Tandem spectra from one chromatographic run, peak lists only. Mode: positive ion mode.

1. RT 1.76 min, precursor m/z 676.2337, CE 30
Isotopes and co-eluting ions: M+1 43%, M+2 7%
106.0968 [313], 184.0733 [610], 190.0562 [443], 493.3510 [514], 513.8779 [368], 557.1633 [3737], 616.1763 [9999]

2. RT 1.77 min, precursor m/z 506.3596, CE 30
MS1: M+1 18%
66.9811 [5268], 86.0970 [9945], 88.1129 [5180], 134.0119 [5732], 360.9171 [7157], 506.3569 [9999]

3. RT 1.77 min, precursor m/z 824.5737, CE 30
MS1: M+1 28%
67.0407 [3845], 104.1074 [9999], 205.8349 [4397], 207.8391 [4499], 219.8213 [4685], 487.2803 [7275], 619.4662 [5078]

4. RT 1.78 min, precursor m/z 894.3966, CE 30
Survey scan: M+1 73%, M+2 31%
91.5539 [9999], 109.5060 [1083], 113.2214 [1153], 143.5196 [1128], 163.7662 [1200], 234.6171 [1360], 484.7778 [1204], 503.4962 [1194]

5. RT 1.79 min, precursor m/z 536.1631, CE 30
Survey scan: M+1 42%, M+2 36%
85.8988 [3540], 135.9484 [3642], 299.0614 [9999], 358.8081 [4831], 460.7845 [4057]

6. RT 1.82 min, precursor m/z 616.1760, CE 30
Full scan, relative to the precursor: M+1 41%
179.9802 [669], 259.1814 [672], 367.8036 [753], 397.6625 [684], 557.1621 [6703], 616.1772 [9999]

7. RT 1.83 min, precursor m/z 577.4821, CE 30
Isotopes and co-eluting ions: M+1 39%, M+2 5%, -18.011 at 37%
53.9848 [5288], 59.0613 [9999], 69.0705 [6811], 84.9816 [5952], 95.0860 [7787], 243.9768 [6327]

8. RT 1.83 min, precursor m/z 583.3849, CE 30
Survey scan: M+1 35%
68.9967 [1651], 84.0371 [1622], 219.1751 [9999], 235.2655 [1693], 240.2055 [1847], 489.5696 [1571], 545.0079 [1991]

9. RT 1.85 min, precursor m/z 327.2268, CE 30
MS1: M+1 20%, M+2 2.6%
74.9381 [1008], 98.9848 [7817], 118.8878 [954], 227.9694 [1205], 258.0161 [1379], 327.2273 [9999]

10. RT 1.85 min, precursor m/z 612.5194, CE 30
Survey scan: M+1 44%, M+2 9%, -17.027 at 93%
69.0708 [9208], 81.0707 [9130], 95.0861 [6386], 103.0930 [5556], 139.1119 [7153], 391.3566 [9999], 541.4589 [6635], 559.4693 [9784],
598.3063 [7441]

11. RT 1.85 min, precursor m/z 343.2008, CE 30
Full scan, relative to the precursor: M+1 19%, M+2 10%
58.5903 [2502], 91.5504 [9999], 91.5568 [8471], 139.0615 [2707], 148.6343 [2854], 202.4224 [3213], 232.2531 [2702], 240.2323 [9779],
270.5101 [3271], 304.5048 [2946]

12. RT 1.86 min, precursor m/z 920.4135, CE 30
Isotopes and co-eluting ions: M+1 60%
212.9449 [3164], 521.1379 [7802], 579.0375 [3791], 594.1674 [6630], 656.1646 [9999], 793.8207 [4272]

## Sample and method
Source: Homo sapiens
Acquired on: Thermo Q Exactive Orbitrap
This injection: clinical group: healthy control; method: reversed-phase C18, positive mode; material: whole blood; extract: methanol; chromatography: Reversed phase; Phenomenex Kinetex C18 (30 x 2.1mm,1.7um); disease state: Healthy control
Project: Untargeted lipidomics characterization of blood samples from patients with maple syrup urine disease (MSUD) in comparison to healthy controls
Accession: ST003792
